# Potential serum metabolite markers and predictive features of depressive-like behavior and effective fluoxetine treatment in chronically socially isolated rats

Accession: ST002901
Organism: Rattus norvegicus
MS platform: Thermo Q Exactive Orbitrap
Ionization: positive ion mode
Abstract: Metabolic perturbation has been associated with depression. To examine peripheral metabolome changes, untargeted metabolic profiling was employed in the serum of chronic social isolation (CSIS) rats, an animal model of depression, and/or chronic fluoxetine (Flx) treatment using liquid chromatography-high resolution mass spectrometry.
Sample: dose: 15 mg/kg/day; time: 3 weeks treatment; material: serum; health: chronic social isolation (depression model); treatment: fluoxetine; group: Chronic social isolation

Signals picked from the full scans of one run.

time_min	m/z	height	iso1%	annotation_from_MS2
11.22	176.0290	3.0e6	-
11.28	226.9510	2.2e8	3
11.28	105.0421	2.0e8	5
11.28	362.9253	6.6e7	-
11.28	430.9128	6.2e7	6
11.28	294.9381	4.6e7	4
11.28	132.0029	3.3e7	3
11.28	240.9664	5.9e6	4
11.28	135.0025	3.6e6	-
11.28	64.0176	2.4e6	-
11.28	172.9793	2.4e6	4
11.28	270.9768	2.1e6	-
11.33	64.0159	3.0e8	2
11.33	83.0603	4.2e7	-
11.33	134.0186	4.0e7	-
11.33	269.9930	2.2e7	6
11.33	300.0034	1.8e7	6
11.33	120.0653	1.0e7	5	C4H10NO3+
11.33	473.9549	8.4e6	-
11.33	405.9675	7.6e6	-
11.33	367.9907	5.9e6	-
11.33	541.9423	5.6e6	-
11.33	232.0163	5.5e6	-
11.33	337.9802	5.4e6	-
11.33	435.9780	5.3e6	-
11.33	503.9654	5.0e6	-
11.33	609.9292	4.5e6	-
11.33	571.9526	4.4e6	-
11.33	677.9164	4.0e6	-
11.33	202.0059	3.3e6	-
11.33	639.9396	3.0e6	-
11.33	745.9042	2.9e6	-
11.33	813.8906	2.5e6	-
11.33	165.0324	2.3e6	-
11.33	91.0581	2.2e6	-
11.33	707.9269	2.0e6	-
11.33	169.0395	2.0e6	-
11.33	775.9139	1.7e6	-
11.44	132.0765	1.8e8	4	C4H10N3O2+
11.44	498.9001	4.3e7	-
11.44	566.8872	3.4e7	9
11.44	136.0478	1.9e7	3
11.44	770.8485	1.3e7	15
11.44	312.0144	6.9e6	-
11.44	219.0710	5.4e6	-
11.44	197.0892	4.5e6	-
11.44	244.0273	4.1e6	-
11.44	380.0015	3.6e6	-
11.44	447.9890	3.5e6	-
11.44	512.9156	3.3e6	10
11.44	175.1073	2.7e6	-
11.44	648.8900	2.2e6	-
11.44	703.8648	2.0e6	34
11.44	114.0659	1.9e6	-
11.49	90.9765	1.2e8	-
11.55	736.8552	3.0e6	17
11.60	634.8743	2.5e7	10
11.60	702.8614	1.8e7	-
11.60	838.8356	8.6e6	13
11.60	444.9282	4.2e6	-
11.60	376.9408	3.9e6	-
11.60	804.8422	3.8e6	13
11.60	363.9286	3.6e6	-
11.60	499.9033	3.3e6	35
11.60	580.9026	2.8e6	-
11.60	668.8678	2.6e6	9
11.60	153.9905	2.4e6	-
11.60	308.9535	2.2e6	-
11.60	872.8294	2.0e6	-
11.60	716.8769	1.7e6	20
11.71	214.0057	1.7e7	-
11.71	192.0238	1.4e7	5
11.71	281.9928	1.3e7	6
11.71	148.0601	8.4e6	5	C5H9NO4 [M+H]+
11.71	118.0608	7.4e6	-
11.71	349.9801	5.9e6	-
11.71	417.9673	5.3e6	-
11.71	485.9548	4.4e6	-
11.71	162.0246	3.5e6	-
11.71	553.9420	3.4e6	-
11.71	621.9290	2.6e6	-
11.71	140.0427	2.2e6	-
11.71	689.9165	2.1e6	-
11.76	83.0602	6.8e7	-	C4H7N2+
11.76	129.0656	5.0e7	5	C5H9N2O2+
11.76	173.0294	1.6e7	6
11.76	309.0036	3.9e6	-
11.87	118.0860	3.1e6	-
11.93	83.0602	7.5e7	5	C4H7N2+
11.93	327.0142	1.2e7	6
11.93	395.0015	5.8e6	-
11.93	462.9887	4.2e6	-
11.93	230.0952	2.8e6	9	Ergothioneine, C9H16N3O2S [M]+
11.93	252.0770	2.3e6	-
11.98	191.0399	1.0e8	6
11.98	64.0158	6.2e7	-
11.98	359.0904	1.6e7	-
11.98	259.0270	8.5e6	-
11.98	76.0392	6.8e6	-
11.98	84.0442	6.4e6	5	C4H6NO+
12.04	147.0761	1.4e8	-	C5H11N2O3+
12.04	130.0497	9.7e7	-
12.04	76.0392	2.4e7	-
12.04	171.0760	6.7e6	7
12.04	120.0030	5.3e6	-
12.04	151.0474	1.9e6	-
12.09	166.0529	7.0e6	-	Methionine sulfoxide, C5H11NO3S [M+H]+
12.09	90.9765	4.9e6	-
12.09	188.0348	3.0e6	-
12.09	210.0166	2.7e6	-
12.09	132.1016	2.6e6	-	C6H14NO2+
12.15	106.0496	1.6e7	16
12.20	133.0605	3.0e7	4
12.20	150.0134	6.4e6	3
12.20	118.0860	4.7e6	5
12.20	177.0243	4.6e6	-
12.20	116.0704	3.6e6	-	C5H10NO2+
12.20	88.0391	3.5e6	4
12.25	106.0497	7.4e7	3
12.25	212.1000	6.4e6	-
12.25	190.1181	4.0e6	-
12.25	110.0567	3.2e6	-
12.25	60.0445	2.3e6	-
12.42	182.9848	6.3e6	5
12.42	197.0004	1.7e6	-
12.42	144.9819	1.7e6	5
12.47	81.0447	6.5e6	-
12.58	83.0602	5.7e7	-
12.58	229.1178	2.0e6	10
12.63	205.0815	6.3e6	8	Glutamylglycine, C7H12N2O5 [M+H]+
12.69	100.0755	3.1e6	-
12.74	83.0602	7.3e7	-
12.74	176.1027	5.8e7	6	Citrulline, C6H13N3O3 [M+H]+
12.74	159.0761	4.1e7	7
12.74	198.0845	2.2e7	6
12.74	113.0707	3.4e6	-	C5H9N2O+
12.91	104.1068	2.4e6	-	C5H14NO+
12.96	81.0447	6.2e6	-
13.02	276.1183	4.1e6	11	C10H18N3O6+
13.02	216.0627	1.8e6	-
13.02	403.2289	1.8e6	16
13.25	83.0602	5.2e7	-
13.30	81.0447	5.7e6	-
13.35	255.0637	4.4e6	7
13.35	104.1067	1.7e6	-
13.41	83.0602	5.8e7	-
13.41	100.0755	3.7e6	-
13.58	632.8156	2.2e6	67
13.85	83.0601	8.1e7	-
13.91	104.1067	3.6e6	6	C5H14NO+
13.96	258.1095	2.5e8	9	C8H21NO6P+
13.96	537.1934	1.3e7	16	C16H40N2NaO12P2+
13.96	515.2115	7.7e6	17	C16H41N2O12P2+
13.96	184.0729	2.8e6	6	C5H15NO4P+
14.02	83.0602	9.4e7	5
14.02	280.0911	2.6e7	8	C8H20NNaO6P+
14.07	118.0859	2.9e6	-
14.07	95.0602	2.6e6	-	C5H7N2+
14.07	64.0158	1.9e6	-
14.24	81.0447	6.5e6	-	C4H5N2+
14.24	123.0852	1.7e6	-
14.29	118.0860	2.7e6	-
14.34	100.0755	2.9e6	-
14.40	132.1016	2.1e6	-	C6H14NO2+
14.51	245.1854	2.9e6	13	C12H25N2O3+
14.57	95.0602	2.2e6	-
14.84	104.1068	1.7e6	-
14.89	203.1499	1.2e7	8	C8H18N4O2 [M+H]+
14.95	83.0602	6.0e7	-
15.11	151.0350	2.9e6	4
15.33	188.1390	2.6e7	8	NIL, C8H17N3O2 [M+H]+
15.38	83.0602	6.4e7	0
15.44	104.1068	2.2e6	-
15.44	189.1343	1.8e6	-
15.76	189.1342	4.9e6	8	C7H17N4O2+
15.76	174.1233	4.3e6	8
15.93	170.0920	1.4e7	8
15.93	124.0868	3.4e6	6	C6H10N3+
16.04	83.0602	7.8e7	5
16.04	124.0866	2.6e6	8	C6H10N3+
16.09	81.0446	5.9e6	5	C4H5N2+
16.09	100.0755	3.9e6	-
16.09	95.0602	2.5e6	-	C5H7N2+
16.09	118.0860	2.3e6	-	C5H12NO2+
16.09	104.1067	1.9e6	-	C5H14NO [M]+
16.09	74.0963	1.8e6	-
16.15	156.0764	2.0e8	7
16.15	165.0875	3.6e7	-
16.15	178.0582	4.5e6	11
16.15	111.0743	2.7e6	-
16.36	83.0603	5.1e7	-
16.36	161.1281	9.9e6	8	N-Methyllysine, C7H16N2O2 [M+H]+
16.42	175.1434	8.8e6	8	C8H19N2O2+
16.42	130.0860	1.9e6	6	C6H12NO2+
16.47	175.1186	3.1e8	7	Arginine, C6H14N4O2 [M+H]+
16.47	83.0602	8.1e7	5
16.47	349.2294	6.0e6	12	C12H29N8O4+
16.47	130.0972	4.9e6	5
16.47	176.1159	4.5e6	5
16.47	158.0921	4.2e6	5
16.47	197.1004	2.9e6	6
16.47	104.1068	2.1e6	-	C5H14NO [M]+
16.53	185.1267	2.0e7	-
16.53	81.0446	5.5e6	-	C4H5N2+
16.53	116.0703	3.9e6	6	C5H10NO2+
16.63	170.0921	3.8e7	7	C7H12N3O2+
16.63	191.1385	3.4e6	8	C8H19N2O3+
16.74	302.1337	2.1e6	-
16.85	84.0805	1.3e7	7	C5H10N+
16.91	147.1125	2.9e8	0
16.91	130.0860	1.4e8	0	C6H12NO2+
16.91	83.0602	7.3e7	-	C4H7N2+
16.91	148.1157	2.0e7	2
16.91	84.0806	1.6e7	6	C5H10N+
16.91	155.1265	1.1e7	-
16.91	131.0893	9.5e6	2
16.91	129.1020	5.4e6	8
16.91	137.1031	5.2e6	-
17.02	182.9847	3.6e6	4
17.07	246.1805	7.7e6	11
17.07	81.0446	5.1e6	-
17.18	118.0859	2.1e6	-
17.24	83.0602	6.2e7	5
17.29	189.1593	9.0e7	10
17.29	133.0968	3.4e7	6
17.29	116.0703	1.9e7	6	C5H10NO2+
17.29	130.0860	4.3e6	-	C6H12NO2+
17.35	182.9848	2.3e6	-
17.57	83.0602	4.9e7	-
17.79	74.0964	1.7e6	-
17.96	83.0602	4.9e7	5
18.07	104.1068	2.1e6	-	C5H14NO [M]+
18.12	81.0447	4.7e6	-
18.12	309.1647	3.6e6	13
18.12	123.0852	2.1e6	-
18.12	74.0963	1.8e6	-
18.51	100.0755	4.1e6	-	C5H10NO+
18.89	83.0603	4.6e7	-
18.89	100.0756	3.8e6	-	C5H10NO+
18.95	74.0963	1.7e6	-
19.11	104.1068	1.7e6	-	C5H14NO [M]+
19.28	83.0602	4.6e7	-
19.33	182.9848	5.6e6	4
19.33	144.9818	4.1e6	4
19.33	197.0004	2.6e6	5
19.50	74.0963	2.0e6	-
19.56	83.0601	5.0e7	-
19.56	112.0866	3.5e6	-	C5H9N3 [M+H]+
19.61	100.0754	6.0e6	6	C5H10NO+
19.61	81.0446	3.9e6	-	C4H5N2+
19.67	104.1067	2.1e6	-	C5H14NO [M]+
19.72	112.0867	2.6e7	0	Histamine, C5H9N3 [M+H]+
19.72	100.0754	6.1e6	6	C5H10NO+
19.77	167.0124	2.5e6	-
19.83	83.0602	5.3e7	-
19.94	123.0852	2.2e6	-
19.94	181.0280	2.2e6	-
19.94	74.0963	2.0e6	-
20.05	84.0635	2.6e6	-
20.05	208.0389	2.1e6	7
20.11	167.0125	1.1e7	5
20.11	181.0280	2.8e6	6
20.11	104.1068	2.2e6	-	C5H14NO [M]+
20.11	139.0176	1.9e6	4
20.22	100.0755	4.1e6	-	C5H10NO+
20.71	83.0602	4.6e7	5
20.71	81.0447	4.2e6	-
20.71	74.0963	1.8e6	-
20.98	83.0603	4.6e7	-
21.04	104.1068	1.8e6	-
21.20	104.1068	2.0e6	-
21.42	89.1071	1.8e6	4	C4H13N2+
21.48	83.0602	4.8e7	5
21.48	182.9848	3.3e6	4
21.48	197.0004	1.9e6	5
21.59	83.0602	4.9e7	5
21.59	72.0807	2.1e6	5
21.59	104.1067	2.1e6	-
21.64	81.0447	4.0e6	-
21.64	100.0755	3.9e6	-	C5H10NO+
21.64	123.0852	2.2e6	-
21.64	74.0963	1.7e6	-
22.02	83.0602	4.4e7	-
22.35	83.0602	4.8e7	-
22.35	100.0755	4.0e6	-	C5H10NO+
22.41	104.1068	2.3e6	-
22.41	74.0963	1.7e6	-
22.52	100.0755	4.1e6	-	C5H10NO+
22.52	81.0447	3.9e6	-	C4H5N2+
22.74	104.1068	2.4e6	-	C5H14NO [M]+
22.85	74.0963	2.0e6	-
22.95	182.9848	1.5e7	5
22.95	197.0004	8.2e6	5
22.95	144.9818	6.2e6	4
22.95	154.9899	6.0e6	4
22.95	138.9950	2.7e6	1
23.06	83.0602	5.0e7	5
23.06	81.0446	4.2e6	-	C4H5N2+
23.34	83.0602	4.5e7	-
23.51	83.0602	4.8e7	-
23.51	81.0447	4.5e6	-	C4H5N2+
23.51	104.1068	2.2e6	-
23.56	100.0755	4.2e6	-	C5H10NO+
23.56	123.0852	2.3e6	9
23.61	83.0602	4.9e7	-
23.61	74.0963	1.8e6	-
23.94	104.1068	1.9e6	-
24.05	123.0852	2.0e6	-
24.28	74.0963	1.8e6	-
24.33	100.0755	4.3e6	-	C5H10NO+
24.33	104.1068	2.4e6	-
24.55	123.0852	1.9e6	-
24.72	100.0755	4.1e6	-	C5H10NO+
24.77	83.0602	5.5e7	5
24.83	95.0602	1.9e6	-	C5H7N2+
24.93	81.0447	4.9e6	-
25.21	83.0602	5.8e7	5
25.26	123.0852	1.9e6	9
25.43	74.0963	1.8e6	-
25.59	104.1068	2.3e6	-	C5H14NO [M]+
25.76	74.0963	1.7e6	-
25.81	95.0602	2.3e6	-	C5H7N2+
26.03	81.0447	5.7e6	-
26.03	84.0635	2.8e6	-
26.03	182.9848	2.1e6	-
26.20	83.0602	5.3e7	-
26.20	123.0852	1.7e6	-
26.26	81.0447	5.8e6	-
26.42	95.0602	2.8e6	-	C5H7N2+
26.42	74.0963	1.7e6	-
26.64	95.0602	2.8e6	-	C5H7N2+
26.75	81.0447	6.9e6	-
27.25	81.0447	7.4e6	4
27.25	95.0602	3.2e6	-	C5H7N2+
27.31	83.0602	7.0e7	6
27.36	81.0447	7.3e6	4
27.69	100.0755	3.8e6	-	C5H10NO+
27.86	83.0602	8.2e7	-
28.31	100.0755	8.5e6	-	C5H10NO+
28.36	83.0602	8.8e7	-
28.53	95.0602	2.9e6	-
28.59	83.0602	1.1e8	5
28.70	61.0398	2.1e6	-
28.81	95.0602	2.8e6	-
29.15	83.0602	1.0e8	5
29.27	104.1068	3.1e6	-
29.38	81.0447	6.0e6	-
29.43	84.0636	4.1e6	-
29.66	81.0447	6.2e6	4
29.83	100.0755	3.1e6	-	C5H10NO+
29.95	81.0447	6.4e6	-	C4H5N2+
30.12	84.0636	2.6e6	-
30.30	83.0602	4.9e7	-
30.76	84.0635	2.6e6	-
31.06	83.0602	5.2e7	-
31.06	81.0447	5.8e6	-
31.06	100.0755	2.7e6	-
31.06	95.0602	2.7e6	-	C5H7N2+
31.23	83.0602	5.1e7	-
31.35	81.0447	4.7e6	-
31.35	95.0602	2.0e6	-
31.53	81.0447	5.2e6	-
31.70	100.0755	2.9e6	-
31.70	95.0602	2.6e6	-
31.76	81.0447	5.9e6	4
31.76	84.0635	2.2e6	-
32.00	81.0447	4.9e6	-
32.05	84.0636	2.2e6	-
32.23	95.0602	2.4e6	-
32.64	95.0602	2.3e6	-
32.76	83.0602	4.6e7	-
32.82	81.0447	5.4e6	4
